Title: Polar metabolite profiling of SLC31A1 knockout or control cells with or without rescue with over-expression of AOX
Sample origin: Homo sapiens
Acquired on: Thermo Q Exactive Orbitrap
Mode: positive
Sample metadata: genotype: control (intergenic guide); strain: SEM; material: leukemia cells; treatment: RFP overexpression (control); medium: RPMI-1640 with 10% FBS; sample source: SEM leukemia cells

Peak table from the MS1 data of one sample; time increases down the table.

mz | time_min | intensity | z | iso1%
200.056 | 8.08 | 1.5e5 | - | -
315.080 | 8.08 | 1.5e5 | - | -
398.127 | 8.08 | 1.5e5 | - | -
288.070 | 8.08 | 1.5e5 | - | -
345.042 | 8.08 | 1.5e5 | - | -
290.055 | 8.08 | 1.4e5 | - | -
242.066 | 8.08 | 1.4e5 | - | -
335.097 | 8.08 | 1.3e5 | - | -
206.066 | 8.08 | 1.2e5 | - | -
233.085 | 8.08 | 1.1e5 | - | -
129.018 | 8.08 | 1.1e5 | - | -
143.034 | 8.08 | 1.1e5 | - | -
245.113 | 8.08 | 1.1e5 | - | -
264.071 | 8.08 | 1.0e5 | - | -
162.040 | 8.08 | 1.0e5 | - | -
192.041 | 8.08 | 1.0e5 | - | -
298.112 | 8.08 | 9.5e4 | - | -
192.059 | 8.08 | 9.2e4 | - | -
335.058 | 8.08 | 8.9e4 | - | -
312.037 | 8.08 | 8.7e4 | - | -
290.086 | 8.08 | 8.5e4 | - | -
188.055 | 8.08 | 8.4e4 | - | -
389.055 | 8.08 | 8.3e4 | - | -
413.047 | 8.08 | 8.2e4 | - | -
338.088 | 8.08 | 8.2e4 | - | -
157.050 | 8.08 | 8.2e4 | - | -
340.086 | 8.08 | 8.1e4 | - | -
335.015 | 8.08 | 7.7e4 | - | -
200.017 | 8.08 | 7.6e4 | - | -
333.128 | 8.08 | 7.5e4 | - | -
168.077 | 8.08 | 7.5e4 | - | -
284.097 | 8.08 | 7.4e4 | - | -
180.087 | 8.08 | 7.1e4 | - | -
158.045 | 8.08 | 6.9e4 | - | -
141.018 | 8.08 | 6.5e4 | - | -
363.070 | 8.08 | 6.4e4 | - | -
330.102 | 8.08 | 6.3e4 | - | -
482.094 | 8.08 | 6.0e4 | - | -
118.050 | 8.08 | 5.9e4 | - | -
192.058 | 8.08 | 5.6e4 | - | -
377.118 | 8.08 | 5.6e4 | - | -
182.045 | 8.08 | 5.5e4 | - | -
409.075 | 8.08 | 5.1e4 | - | -
231.030 | 8.08 | 5.0e4 | - | -
125.023 | 8.08 | 4.9e4 | - | -
406.131 | 8.08 | 4.5e4 | - | -
407.080 | 8.10 | 2.4e5 | - | -
313.033 | 8.10 | 2.4e5 | - | -
174.076 | 8.10 | 1.6e5 | - | -
336.072 | 8.10 | 1.3e5 | - | -
364.067 | 8.10 | 1.3e5 | - | -
464.082 | 8.10 | 1.0e5 | - | -
319.046 | 8.10 | 9.4e4 | - | -
232.027 | 8.10 | 8.1e4 | - | -
338.071 | 8.10 | 7.6e4 | - | -
327.079 | 8.10 | 7.3e4 | - | -
341.027 | 8.10 | 7.0e4 | - | -
352.086 | 8.10 | 6.4e4 | - | -
356.118 | 8.10 | 6.0e4 | - | -
333.080 | 8.13 | 2.0e5 | - | -
410.128 | 8.13 | 1.7e5 | - | -
378.101 | 8.13 | 8.5e4 | - | -
257.066 | 8.13 | 7.6e4 | - | -
251.051 | 8.13 | 6.5e4 | - | -
413.068 | 8.13 | 5.1e4 | - | -
141.066 | 8.13 | 4.4e4 | - | -
127.039 | 8.13 | 4.3e4 | - | -
240.142 | 8.13 | 3.8e4 | - | -
319.076 | 8.15 | 2.5e5 | - | -
214.032 | 8.15 | 2.4e5 | - | -
216.087 | 8.15 | 1.9e5 | - | -
362.107 | 8.15 | 1.4e5 | - | -
176.055 | 8.15 | 1.3e5 | - | -
263.087 | 8.15 | 1.1e5 | - | -
124.039 | 8.15 | 1.1e5 | - | -
429.062 | 8.15 | 8.9e4 | - | -
354.101 | 8.15 | 7.0e4 | - | -
326.107 | 8.15 | 6.8e4 | - | -
189.985 | 8.15 | 5.9e4 | - | -
309.081 | 8.15 | 5.4e4 | - | -
157.134 | 8.15 | 4.7e4 | - | -
344.097 | 8.15 | 4.2e4 | - | -
203.056 | 8.18 | 1.6e5 | - | -
167.034 | 8.18 | 1.3e5 | - | -
148.097 | 8.18 | 1.0e5 | - | -
170.045 | 8.18 | 8.3e4 | - | -
343.063 | 8.18 | 5.2e4 | - | -
238.092 | 8.20 | 3.1e5 | - | -
277.102 | 8.20 | 1.6e5 | - | -
666.129 | 8.20 | 8.4e4 | - | -
230.113 | 8.20 | 5.3e4 | - | -
342.118 | 8.20 | 4.1e4 | - | -
141.999 | 8.23 | 2.6e5 | - | -
361.074 | 8.23 | 1.4e5 | - | -
317.047 | 8.23 | 9.8e4 | - | -
329.047 | 8.23 | 7.0e4 | - | -
123.989 | 8.23 | 5.5e4 | - | -
302.097 | 8.23 | 5.2e4 | - | -
273.071 | 8.23 | 5.1e4 | - | -
75.100 | 8.23 | 3.6e4 | - | -
